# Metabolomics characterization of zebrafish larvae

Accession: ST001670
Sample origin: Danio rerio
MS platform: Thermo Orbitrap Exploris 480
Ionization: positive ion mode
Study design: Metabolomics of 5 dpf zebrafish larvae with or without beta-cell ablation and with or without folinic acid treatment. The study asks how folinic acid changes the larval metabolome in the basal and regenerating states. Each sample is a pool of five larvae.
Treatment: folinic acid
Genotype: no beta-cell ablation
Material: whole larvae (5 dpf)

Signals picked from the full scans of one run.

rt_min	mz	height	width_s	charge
2.96	184.133	1.0e5	15	-
2.96	350.121	9.2e4	17	-
2.96	202.144	8.1e4	18	-
2.96	383.331	7.5e4	8	-
2.96	467.301	7.1e4	5	-
2.97	746.534	5.9e5	20	1
2.97	89.107	1.2e5	25	-
2.97	399.247	1.2e5	6	2
2.97	692.407	1.0e5	9	1
2.97	736.432	8.5e4	6	1
2.97	443.273	7.3e4	6	2
2.98	238.094	1.1e5	16	-
2.99	316.212	2.6e5	4	1
2.99	302.086	1.8e5	18	1
2.99	648.380	1.6e5	8	1
2.99	72.081	1.5e5	36	-
2.99	334.059	1.0e5	14	-
2.99	790.520	1.0e5	21	-
2.99	247.166	1.0e5	45	-
2.99	889.574	7.6e4	25	-
2.99	552.294	7.6e4	6	-
2.99	242.065	7.4e4	17	-
3.00	247.210	7.1e4	42	-
3.00	295.165	7.0e4	4	-
3.01	476.307	5.9e5	19	1
3.01	603.535	1.7e5	28	1
3.01	604.355	1.4e5	15	-
3.01	560.328	1.1e5	17	-
3.03	263.142	1.3e5	4	-
3.03	321.156	1.1e5	6	-
3.04	880.591	2.3e5	21	1
3.04	97.040	1.7e5	25	-
3.04	816.538	1.2e5	22	1
3.04	277.138	1.1e5	21	-
3.06	242.092	7.2e4	5	-
3.07	296.096	4.2e5	21	-
3.07	276.146	2.9e5	25	-
3.07	274.274	2.8e5	8	1
3.07	480.426	1.4e5	15	-
3.07	704.487	9.9e4	17	-
3.08	296.215	8.6e4	6	-
3.12	371.228	1.4e5	40	-
3.12	679.475	7.0e4	21	-
3.13	419.373	1.6e5	17	1
3.13	299.101	1.3e5	38	-
3.13	223.064	7.8e4	17	-
3.14	629.196	4.5e5	16	-
3.14	436.400	3.0e5	17	1
3.14	322.097	1.1e5	8	-
3.14	387.112	9.0e4	15	-
3.14	355.070	8.9e4	16	-
3.15	327.201	3.7e5	38	1
3.15	870.564	1.2e5	18	1
3.15	748.476	1.0e5	16	1
3.15	297.124	8.3e4	21	-
3.15	524.452	7.9e4	16	-
3.16	840.569	1.9e5	43	-
3.16	678.471	1.5e5	24	-
3.16	546.488	9.5e4	30	1
3.16	776.545	7.6e4	19	-
3.17	630.194	3.3e5	17	1
3.17	420.405	1.6e5	15	-
3.17	732.481	1.6e5	15	1
3.17	346.234	1.3e5	12	-
3.17	328.233	8.6e4	16	-
3.17	620.429	8.6e4	16	1
3.19	397.329	1.3e5	16	-
3.20	190.064	4.1e5	27	-
3.20	301.205	2.3e5	34	-
3.20	371.101	1.6e5	18	1
3.22	680.481	7.2e4	40	-
3.23	284.207	2.5e5	23	1
3.27	240.181	5.4e5	20	1
3.27	247.094	1.1e5	45	-
3.28	277.105	8.4e4	23	-
3.29	454.389	2.8e5	14	1
3.30	864.575	5.3e5	23	1
3.30	414.358	1.8e5	21	-
3.30	872.580	1.7e5	15	1
3.30	112.051	1.1e5	52	-
3.30	349.183	1.1e5	26	-
3.30	89.071	9.7e4	17	-
3.30	116.071	8.8e4	40	-
3.31	261.131	3.6e5	31	-
3.31	257.179	2.1e5	29	-
3.31	305.157	1.9e5	25	-
3.31	272.233	1.6e5	25	-
3.31	177.112	1.5e5	27	-
3.31	270.191	1.4e5	26	-
3.31	233.079	1.2e5	20	-
3.31	87.625	9.4e4	7	-
3.31	137.047	8.3e4	16	-
3.31	841.577	7.8e4	19	1
3.32	226.165	2.5e5	21	-
3.36	458.807	1.4e5	7	2
3.36	866.577	1.1e5	21	-
3.36	197.127	9.3e4	27	-
3.36	213.153	8.6e4	25	-
3.36	313.075	8.1e4	43	-
3.36	258.060	7.0e4	29	-
3.37	89.060	2.1e5	8	-
3.37	791.627	9.6e4	38	-
3.37	762.491	8.7e4	10	1
3.38	898.596	3.8e5	12	1
3.38	148.039	2.0e5	40	-
3.38	776.508	1.8e5	14	-
3.38	605.551	1.7e5	22	1
3.38	794.596	1.4e5	19	1
3.38	856.547	1.3e5	12	-
3.38	87.625	1.0e5	21	-
3.38	129.066	8.2e4	20	-
3.39	664.456	1.4e5	16	1
3.39	778.570	1.1e5	44	-
3.41	196.154	1.1e5	15	-
3.43	882.609	1.1e5	17	1
3.43	706.507	7.9e4	31	-
3.44	108.056	6.3e5	44	-
3.44	216.087	3.8e5	22	-
3.44	746.570	1.2e5	37	-
3.44	318.181	9.0e4	18	-
3.44	442.389	8.0e4	13	-
3.44	746.498	7.9e4	12	1
3.45	249.157	2.4e5	22	1
3.45	346.331	1.4e5	53	-
3.45	494.442	1.2e5	20	-
3.45	639.341	1.1e5	15	-
3.45	622.314	8.5e4	15	-
3.45	777.512	7.9e4	16	-
3.45	182.139	7.5e4	17	-
3.46	450.416	6.2e5	20	1
3.46	133.086	1.4e5	24	-
3.46	800.522	1.3e5	15	1
3.46	203.139	9.2e4	16	-
3.46	434.392	8.9e4	16	-
3.48	173.078	4.7e5	18	-
3.48	666.369	7.7e4	16	-
3.49	433.389	3.0e5	18	-
3.49	89.060	2.8e5	16	-
3.49	621.311	2.1e5	17	-
3.49	209.165	1.3e5	30	-
3.49	149.023	7.2e4	10	-
3.51	638.337	2.5e5	16	-
3.52	183.149	1.7e5	25	-
3.52	169.126	7.1e4	21	-
3.53	456.405	5.2e5	12	1
3.53	297.081	1.0e5	34	-
3.53	229.182	7.4e4	26	-
3.54	480.345	4.0e5	10	-
3.54	244.081	2.9e5	11	-
3.54	464.386	1.5e5	10	1
3.54	185.038	9.3e4	20	-
3.54	598.387	8.3e4	12	1
3.54	788.667	8.2e4	18	-
3.54	596.371	7.8e4	15	-
3.56	590.322	1.9e5	12	1
3.56	267.157	1.4e5	9	-
3.56	572.371	1.4e5	15	1
3.56	143.081	7.3e4	20	-
3.57	190.097	5.0e5	33	-
3.57	385.317	2.2e5	7	-
3.57	675.676	2.1e5	9	-
3.57	449.802	2.1e5	7	2
3.57	362.242	2.0e5	10	-
3.57	184.073	1.9e5	12	-
3.57	787.669	1.5e5	52	-
3.57	194.057	1.5e5	16	-
3.57	252.109	1.2e5	47	-
3.57	481.349	1.1e5	10	-
3.57	391.284	1.0e5	12	-
3.57	371.301	8.9e4	6	-
3.57	186.058	8.1e4	27	-
3.58	544.339	4.2e5	20	1
3.58	364.100	1.2e5	27	-
3.58	222.084	7.5e4	4	-
3.60	814.688	9.6e4	47	-
3.60	285.229	9.1e4	10	-
3.60	590.382	8.2e4	12	-
3.60	383.400	7.3e4	4	-
3.61	79.021	3.8e5	16	-
3.61	785.494	1.2e5	17	-
3.61	676.680	1.2e5	10	-
3.61	522.375	7.8e4	11	-
3.62	464.314	8.7e4	9	-
3.62	406.389	8.2e4	40	-
3.63	94.729	7.2e4	13	-
3.64	82.053	4.8e5	40	-
3.64	784.491	2.2e5	17	-
3.65	548.371	3.6e5	14	1
3.65	546.355	2.1e5	18	-
3.65	188.103	1.9e5	25	-
3.65	222.110	1.0e5	9	-
3.65	776.522	7.5e4	24	-
3.69	543.328	4.0e5	18	-
3.69	528.308	1.1e5	21	-
3.69	824.579	9.4e4	19	-
3.69	421.799	7.5e4	11	-
3.69	537.374	7.4e4	10	-
3.70	466.329	2.7e5	10	1
3.70	452.314	9.5e4	12	-
3.71	94.729	1.1e5	5	-
3.71	756.518	9.2e4	10	-
3.72	536.371	2.3e5	12	-
3.72	788.667	7.3e4	21	-
3.73	221.092	1.5e5	9	-
3.73	798.565	8.8e4	18	-
3.74	85.076	1.2e5	7	-
3.75	547.358	7.2e4	17	-
3.77	707.076	2.0e5	16	-
3.77	338.050	1.5e5	16	-
3.77	508.376	1.5e5	12	1
3.77	508.457	1.2e5	26	1
3.77	222.112	1.1e5	15	-
3.77	716.062	8.9e4	20	-
3.77	506.362	7.7e4	5	-
3.78	538.387	5.3e5	10	1
3.78	496.388	2.8e5	12	-
3.78	124.087	1.5e5	20	-
3.78	494.359	1.1e5	12	1
3.78	181.038	8.0e4	6	-
3.80	177.043	1.5e5	16	-
3.80	721.056	1.3e5	16	-
3.80	285.047	8.5e4	13	-
3.81	518.323	4.3e5	17	1
3.81	719.058	3.4e5	18	-
3.81	340.047	1.4e5	18	-
3.81	94.841	1.2e5	6	-
3.81	574.317	1.1e5	13	1
3.81	497.390	7.6e4	8	-
3.82	714.065	1.4e5	16	-
3.82	875.073	8.5e4	12	-
3.83	873.075	8.8e4	6	-
3.84	499.349	2.8e5	11	1
3.84	496.377	2.7e5	13	-
3.86	336.053	8.8e4	16	-
3.87	179.040	1.5e5	14	-
3.87	500.277	1.3e5	21	-
3.88	710.072	7.8e4	14	-
3.88	708.496	7.3e4	6	-
3.89	495.328	2.4e5	18	-
3.89	484.436	1.4e5	15	-
3.89	506.325	1.1e5	14	-
3.89	740.523	9.9e4	13	-
3.89	334.059	9.0e4	11	-
3.91	510.391	1.5e5	9	-
3.91	178.086	1.2e5	5	-
3.92	88.076	2.7e5	20	-
3.92	422.807	1.2e5	5	2
3.92	424.145	7.6e4	7	-
3.94	802.538	4.7e5	32	1
3.94	182.081	1.7e5	29	-
3.94	341.305	1.6e5	7	1
3.94	492.309	7.1e4	10	-
3.95	606.450	5.8e5	7	1
3.95	345.087	5.6e5	9	1
3.95	504.306	2.9e5	7	1
3.95	188.128	2.8e5	19	-
3.95	478.293	2.4e5	11	1
3.95	296.096	2.4e5	10	-
3.95	580.434	2.1e5	7	1
3.95	212.092	2.0e5	7	-
3.95	362.242	1.6e5	11	-
3.95	435.814	1.5e5	3	2
3.95	464.314	1.4e5	7	-
3.95	214.082	1.3e5	6	-
3.95	121.040	1.1e5	12	-
3.95	94.727	1.1e5	20	-
3.95	236.092	1.1e5	10	-
3.95	398.312	8.8e4	5	-
3.95	511.396	8.4e4	6	-
3.96	223.096	3.9e5	15	-
3.96	253.076	7.4e4	31	-
3.97	139.050	6.3e5	12	1
3.97	94.729	5.1e5	21	-
3.97	170.118	4.9e5	18	-
3.97	385.318	2.3e5	7	1
3.97	463.128	1.9e5	10	1
3.97	216.123	1.3e5	19	-
3.97	322.249	1.1e5	7	-
3.97	314.119	9.9e4	27	-
3.97	364.100	9.3e4	6	-
3.97	253.141	9.1e4	9	-
3.97	538.423	7.9e4	6	-
3.97	734.540	7.6e4	69	-
3.98	165.064	4.0e5	15	-
3.98	234.062	3.0e5	35	-
3.98	94.841	2.6e5	21	-
3.98	358.113	2.4e5	37	1
3.98	252.109	1.2e5	25	-
3.98	97.620	1.0e5	7	-
3.98	476.275	9.4e4	8	-
3.98	313.274	9.1e4	8	-
3.99	267.157	3.1e5	10	-
3.99	206.067	9.3e4	32	-
4.00	357.286	1.1e5	39	-
4.02	151.061	1.1e5	16	-
4.03	233.149	1.0e5	15	-
4.03	97.731	8.0e4	7	-
4.04	252.073	5.8e5	33	-
4.04	874.536	1.7e5	17	1
4.04	736.527	1.4e5	20	1
4.04	311.110	1.0e5	30	-
4.04	468.343	7.5e4	10	-
4.04	251.078	7.2e4	20	-
4.05	244.081	4.8e5	12	1
4.05	852.596	3.5e5	13	-
4.05	580.361	1.6e5	9	1
4.05	726.507	8.3e4	27	1
4.05	344.124	7.0e4	15	-
4.05	87.625	7.0e4	14	-
4.06	168.065	7.1e5	17	1
4.06	169.043	6.2e5	20	-
4.06	202.180	1.9e5	30	1
4.06	316.065	1.4e5	16	-
4.06	440.314	1.4e5	6	-
4.06	826.594	1.2e5	24	1
4.06	784.549	1.2e5	29	-
4.06	260.054	1.1e5	10	-
4.06	177.089	7.1e4	13	-
4.07	97.731	1.0e5	3	-
4.08	471.374	1.1e5	38	-
4.09	387.112	7.8e4	18	-
4.11	150.055	2.5e5	18	-
4.11	243.134	1.2e5	16	-
4.12	92.948	9.8e4	8	-
4.13	224.057	1.2e5	67	-
4.14	512.371	3.2e5	8	1
4.15	80.037	2.0e5	199	-
4.15	194.097	1.8e5	25	-
4.15	302.086	1.0e5	18	-
4.15	435.814	7.6e4	5	-
4.15	785.553	7.3e4	30	-
4.15	330.060	7.2e4	18	-
4.16	484.386	7.6e4	14	-
4.17	85.076	6.0e5	3	-
4.17	752.522	5.0e5	24	1
4.17	470.370	3.4e5	38	-
4.17	786.507	2.3e5	20	1
4.17	498.401	1.4e5	28	1
4.17	420.405	1.2e5	25	1
4.17	403.378	1.0e5	29	1
4.19	475.326	2.6e5	23	1
4.19	704.212	2.4e5	23	1
4.19	858.505	1.2e5	16	-
4.19	93.059	8.3e4	8	-
4.19	87.625	7.8e4	12	-
4.23	82.053	5.2e5	25	-
4.23	89.396	8.7e4	9	-
4.25	261.127	4.2e5	56	-
4.25	149.080	7.7e4	13	-
4.27	407.118	1.4e5	24	-
4.27	824.523	8.0e4	11	-
4.28	702.214	4.2e5	29	1
4.28	97.618	1.4e5	25	-
4.28	93.059	1.2e5	8	-
4.28	97.843	8.8e4	11	-
4.28	97.729	7.7e4	20	-
4.29	878.481	1.3e5	10	-
4.29	155.154	7.4e4	19	-
4.32	85.076	1.7e5	5	-
4.33	340.103	8.4e4	18	-
4.33	243.134	7.7e4	7	-
4.34	878.658	7.8e4	16	-
4.37	89.396	2.0e5	8	-
4.38	675.543	4.0e5	24	1
4.38	190.072	7.2e4	24	-
4.38	879.686	7.1e4	15	-
4.39	97.620	6.4e5	25	-
4.39	762.544	5.3e5	27	1
4.39	258.060	4.2e5	26	-
4.39	236.062	4.1e5	27	-
4.39	97.731	3.7e5	25	-
4.39	236.065	3.6e5	28	-
4.39	866.570	3.0e5	25	1
4.39	92.948	2.4e5	19	-
4.39	219.070	1.5e5	16	-
4.39	93.059	1.2e5	7	-
4.39	751.544	1.1e5	20	-
4.39	94.953	8.0e4	7	-
4.39	628.884	7.4e4	24	-
4.39	86.505	7.2e4	14	-
4.40	180.088	3.7e5	22	-
4.40	277.105	1.8e5	18	-
4.40	262.130	1.5e5	27	-
4.40	299.108	7.1e4	24	-
4.41	74.025	8.8e4	7	-
4.41	328.089	6.9e4	22	-
4.42	532.173	1.9e5	11	-
4.42	878.683	1.2e5	27	-
4.42	278.072	8.5e4	9	-
4.45	254.088	5.5e5	31	-
4.45	74.025	8.7e4	3	-
4.45	236.102	8.5e4	11	-
4.45	118.061	7.1e4	15	-
4.46	592.194	3.7e5	22	1
4.46	89.396	2.2e5	6	-
4.46	750.542	1.7e5	35	-
4.46	193.059	1.3e5	20	-
4.47	191.184	8.0e4	22	-
4.49	334.055	3.7e5	33	-
4.49	85.076	1.7e5	7	-
